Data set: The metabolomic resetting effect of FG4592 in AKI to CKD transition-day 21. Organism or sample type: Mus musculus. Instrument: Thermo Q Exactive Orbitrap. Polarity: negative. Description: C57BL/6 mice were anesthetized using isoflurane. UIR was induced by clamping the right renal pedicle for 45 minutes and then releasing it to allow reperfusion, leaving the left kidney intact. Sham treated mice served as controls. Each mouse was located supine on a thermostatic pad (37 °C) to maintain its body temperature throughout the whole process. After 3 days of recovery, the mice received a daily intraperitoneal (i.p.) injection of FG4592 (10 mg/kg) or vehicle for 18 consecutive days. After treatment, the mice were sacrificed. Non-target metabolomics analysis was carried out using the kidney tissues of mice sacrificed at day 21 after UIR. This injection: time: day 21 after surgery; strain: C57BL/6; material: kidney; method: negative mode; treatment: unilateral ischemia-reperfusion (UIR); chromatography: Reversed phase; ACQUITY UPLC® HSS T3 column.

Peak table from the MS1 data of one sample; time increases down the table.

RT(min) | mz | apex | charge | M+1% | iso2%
6.45 | 208.934 | 2.5e5 | - | - | -
6.45 | 371.135 | 2.4e5 | 1 | 13 | -
6.45 | 540.113 | 2.1e5 | - | - | -
6.45 | 266.020 | 2.0e5 | - | - | -
6.45 | 394.162 | 1.6e5 | - | - | -
6.45 | 195.905 | 1.6e5 | - | - | -
6.45 | 277.083 | 1.5e5 | - | - | -
6.45 | 129.037 | 1.4e5 | - | - | -
6.45 | 297.958 | 1.3e5 | - | - | -
6.45 | 550.142 | 1.3e5 | - | - | -
6.45 | 280.955 | 1.2e5 | - | - | -
6.45 | 327.991 | 1.1e5 | - | - | -
6.45 | 210.931 | 1.0e5 | - | - | -
6.45 | 334.133 | 1.0e5 | - | - | -
6.45 | 215.032 | 9.7e4 | - | - | -
6.45 | 258.135 | 8.5e4 | - | - | -
6.45 | 199.029 | 8.1e4 | - | - | -
6.45 | 272.884 | 8.0e4 | - | - | -
6.45 | 268.018 | 7.9e4 | - | - | -
6.45 | 389.193 | 7.7e4 | - | - | -
6.45 | 312.013 | 7.6e4 | - | - | -
6.45 | 244.038 | 7.5e4 | - | - | -
6.45 | 253.968 | 7.1e4 | - | - | -
6.45 | 200.019 | 6.2e4 | - | - | -
6.45 | 217.029 | 5.2e4 | - | - | -
6.45 | 377.086 | 5.1e4 | - | - | -
6.45 | 192.911 | 4.6e4 | - | - | -
6.45 | 299.955 | 4.5e4 | - | - | -
6.45 | 345.964 | 4.5e4 | - | - | -
6.45 | 132.922 | 4.4e4 | - | - | -
6.45 | 235.953 | 4.0e4 | - | - | -
6.45 | 314.011 | 3.9e4 | - | - | -
6.45 | 116.919 | 3.5e4 | - | - | -
6.47 | 116.070 | 5.7e5 | - | - | -
6.47 | 243.992 | 4.4e4 | - | - | -
6.48 | 206.081 | 7.3e5 | 1 | 12 | -
6.48 | 109.003 | 2.0e5 | 1 | 5 | -
6.48 | 295.130 | 1.1e5 | - | - | -
6.48 | 275.104 | 8.1e4 | - | - | -
6.48 | 279.102 | 6.0e4 | - | - | -
6.48 | 245.012 | 5.5e4 | - | - | -
6.48 | 196.024 | 4.5e4 | - | - | -
6.48 | 230.996 | 4.0e4 | - | - | -
6.48 | 263.053 | 3.6e4 | - | - | -
6.49 | 134.893 | 6.7e5 | - | - | -
6.49 | 122.023 | 5.0e5 | - | - | -
6.49 | 294.085 | 1.9e5 | - | - | -
6.49 | 335.125 | 9.5e4 | 1 | 27 | -
6.49 | 248.079 | 8.6e4 | - | - | -
6.49 | 660.240 | 6.3e4 | - | - | -
6.49 | 186.022 | 3.7e4 | - | - | -
6.51 | 134.046 | 5.2e5 | - | - | -
6.51 | 158.977 | 3.9e5 | - | - | -
6.51 | 93.033 | 1.3e5 | - | - | -
6.51 | 326.111 | 4.0e4 | - | - | -
6.52 | 112.984 | 5.3e5 | - | - | -
6.52 | 401.182 | 8.6e4 | - | - | -
6.52 | 509.124 | 4.6e4 | - | - | -
6.53 | 508.132 | 5.0e4 | - | - | -
6.53 | 310.087 | 4.3e4 | - | - | -
6.53 | 946.991 | 3.7e4 | 1 | 60 | -
6.53 | 882.963 | 3.5e4 | 2 | 95 | -
6.54 | 222.077 | 1.2e5 | - | - | -
6.54 | 533.124 | 9.7e4 | 1 | 32 | -
6.54 | 247.028 | 9.7e4 | - | - | -
6.54 | 227.997 | 8.1e5 | 1 | 9 | 5
6.54 | 455.098 | 6.8e5 | 1 | 20 | -
6.54 | 116.070 | 6.1e5 | - | - | -
6.54 | 93.033 | 1.8e5 | - | - | -
6.54 | 173.990 | 1.8e5 | - | - | -
6.54 | 117.054 | 8.0e4 | - | - | -
6.54 | 712.288 | 5.5e4 | - | - | -
6.54 | 243.135 | 3.5e4 | - | - | -
6.54 | 148.039 | 3.4e4 | - | - | -
6.56 | 200.986 | 1.5e5 | - | - | -
6.56 | 368.972 | 1.1e5 | - | - | -
6.56 | 257.969 | 7.6e4 | - | - | -
6.56 | 182.081 | 5.1e4 | - | - | -
6.57 | 505.060 | 4.8e5 | 1 | 26 | -
6.57 | 234.974 | 1.5e5 | - | - | -
6.57 | 331.061 | 7.4e4 | - | - | -
6.57 | 367.037 | 4.8e4 | - | - | -
6.57 | 953.450 | 4.4e4 | 2 | 101 | -
6.57 | 231.077 | 4.0e4 | - | - | -
6.58 | 230.012 | 1.5e5 | - | - | -
6.58 | 578.192 | 1.4e5 | - | - | -
6.58 | 394.056 | 4.8e4 | - | - | -
6.58 | 109.028 | 3.8e4 | - | - | -
6.60 | 134.046 | 4.3e5 | - | - | -
6.60 | 345.156 | 3.5e4 | - | - | -
6.60 | 319.140 | 1.0e5 | - | - | -
6.60 | 467.189 | 7.6e4 | 1 | 16 | -
6.60 | 195.113 | 7.3e4 | - | - | -
6.61 | 170.081 | 2.6e5 | - | - | -
6.61 | 455.113 | 8.0e4 | - | - | -
6.61 | 538.289 | 4.6e4 | 1 | 39 | -
6.62 | 175.096 | 1.5e5 | 1 | 10 | -
6.62 | 145.086 | 7.8e4 | - | - | -
6.62 | 272.884 | 4.8e4 | - | - | -
6.62 | 444.189 | 4.0e4 | - | - | -
6.63 | 214.108 | 3.7e5 | 1 | 11 | -
6.63 | 399.166 | 6.0e4 | - | - | -
6.64 | 134.046 | 4.2e5 | - | - | -
6.64 | 241.976 | 3.8e5 | - | - | -
6.64 | 299.071 | 5.8e4 | - | - | -
6.65 | 357.072 | 4.1e4 | - | - | -
6.65 | 192.911 | 3.5e4 | - | - | -
6.65 | 117.018 | 2.5e5 | 1 | 6 | -
6.65 | 321.095 | 2.5e5 | 1 | 14 | 9
6.65 | 384.091 | 8.0e4 | - | - | -
6.65 | 324.023 | 5.0e4 | - | - | -
6.65 | 371.135 | 3.5e4 | - | - | -
6.66 | 188.038 | 6.2e4 | - | - | -
6.66 | 361.151 | 5.4e4 | - | - | -
6.66 | 273.891 | 7.6e4 | - | - | -
6.66 | 192.928 | 6.3e4 | - | - | -
6.66 | 456.094 | 4.0e4 | - | - | -
6.66 | 196.024 | 3.6e4 | - | - | -
6.67 | 109.003 | 2.9e5 | - | - | -
6.67 | 165.018 | 7.8e4 | - | - | -
6.67 | 208.934 | 6.8e4 | - | - | -
6.67 | 170.832 | 3.5e4 | - | - | -
6.68 | 401.157 | 1.0e5 | 1 | 18 | -
6.68 | 332.118 | 4.3e4 | - | - | -
6.68 | 694.237 | 3.4e4 | - | - | -
6.68 | 184.097 | 2.8e5 | 1 | 11 | -
6.68 | 213.879 | 4.4e4 | - | - | -
6.68 | 153.054 | 4.0e4 | - | - | -
6.68 | 169.086 | 3.5e4 | - | - | -
6.70 | 163.039 | 3.8e5 | 1 | 10 | -
6.70 | 242.049 | 3.6e5 | 1 | 10 | 5
6.70 | 157.061 | 4.3e4 | - | - | -
6.72 | 202.083 | 2.4e5 | 1 | 6 | 7
6.72 | 197.048 | 6.6e4 | - | - | -
6.72 | 131.081 | 6.2e4 | - | - | -
6.73 | 158.977 | 3.8e5 | - | - | -
6.73 | 135.044 | 1.9e5 | 1 | 11 | -
6.73 | 245.012 | 1.3e5 | - | - | -
6.73 | 275.960 | 4.4e4 | - | - | -
6.73 | 333.029 | 4.3e4 | - | - | -
6.74 | 278.107 | 1.5e5 | 1 | 13 | -
6.74 | 358.199 | 5.2e4 | - | - | -
6.74 | 280.974 | 4.0e4 | - | - | -
6.75 | 247.028 | 4.5e5 | 1 | 11 | 5
6.75 | 144.065 | 2.1e5 | - | - | -
6.75 | 276.019 | 7.3e4 | - | - | -
6.75 | 206.031 | 4.6e4 | - | - | -
6.75 | 405.214 | 4.5e4 | - | - | -
6.75 | 248.005 | 4.4e4 | - | - | -
6.75 | 155.034 | 3.9e4 | - | - | -
6.75 | 226.108 | 3.8e4 | - | - | -
6.76 | 134.046 | 4.6e5 | - | - | -
6.76 | 230.997 | 2.8e5 | 1 | 10 | -
6.76 | 118.049 | 2.6e5 | - | - | -
6.76 | 125.034 | 2.1e5 | - | - | -
6.76 | 260.104 | 8.3e4 | - | - | -
6.76 | 228.124 | 6.9e4 | - | - | -
6.76 | 954.471 | 4.5e4 | 3 | 214 | -
6.78 | 122.023 | 5.2e5 | - | - | -
6.78 | 130.050 | 2.7e5 | - | - | -
6.78 | 218.082 | 1.7e5 | - | - | -
6.78 | 262.039 | 8.2e4 | - | - | -
6.78 | 260.060 | 4.4e4 | - | - | -
6.78 | 295.130 | 4.2e4 | - | - | -
6.81 | 351.964 | 7.8e5 | 1 | 12 | 16
6.81 | 349.963 | 5.3e5 | - | - | -
6.81 | 347.963 | 3.7e5 | - | - | -
6.81 | 350.965 | 2.8e5 | - | - | -
6.81 | 117.018 | 2.8e5 | 1 | 6 | -
6.81 | 348.965 | 1.9e5 | - | - | -
6.81 | 145.049 | 1.5e5 | - | - | -
6.81 | 355.967 | 1.2e5 | - | - | -
6.81 | 640.116 | 9.3e4 | - | - | -
6.81 | 467.189 | 6.8e4 | - | - | -
6.81 | 638.119 | 6.0e4 | - | - | -
6.81 | 232.908 | 5.2e4 | - | - | -
6.81 | 200.935 | 3.6e4 | - | - | -
6.82 | 116.973 | 4.3e5 | 1 | 6 | 29
6.82 | 126.952 | 2.9e5 | - | - | -
6.82 | 196.941 | 2.9e5 | - | - | -
6.82 | 468.841 | 1.3e5 | - | - | -
6.82 | 128.107 | 7.3e4 | - | - | -
6.82 | 234.902 | 6.2e4 | - | - | -
6.82 | 466.844 | 5.6e4 | - | - | -
6.82 | 118.902 | 5.2e4 | - | - | -
6.83 | 87.007 | 7.3e5 | 1 | 4 | -
6.83 | 160.964 | 7.1e5 | 1 | 6 | 29
6.83 | 124.955 | 4.4e5 | - | - | -
6.83 | 134.046 | 4.3e5 | - | - | -
6.83 | 142.050 | 3.2e5 | - | - | -
6.83 | 118.049 | 2.5e5 | - | - | -
6.83 | 104.034 | 2.0e5 | - | - | -
6.83 | 198.938 | 2.0e5 | - | - | -
6.83 | 115.002 | 1.0e5 | - | - | -
6.83 | 470.838 | 9.7e4 | - | - | -
6.83 | 128.949 | 5.6e4 | - | - | -
6.83 | 245.093 | 4.6e4 | - | - | -
6.83 | 332.844 | 4.3e4 | - | - | -
6.83 | 334.841 | 4.2e4 | - | - | -
6.83 | 240.085 | 3.7e4 | - | - | -
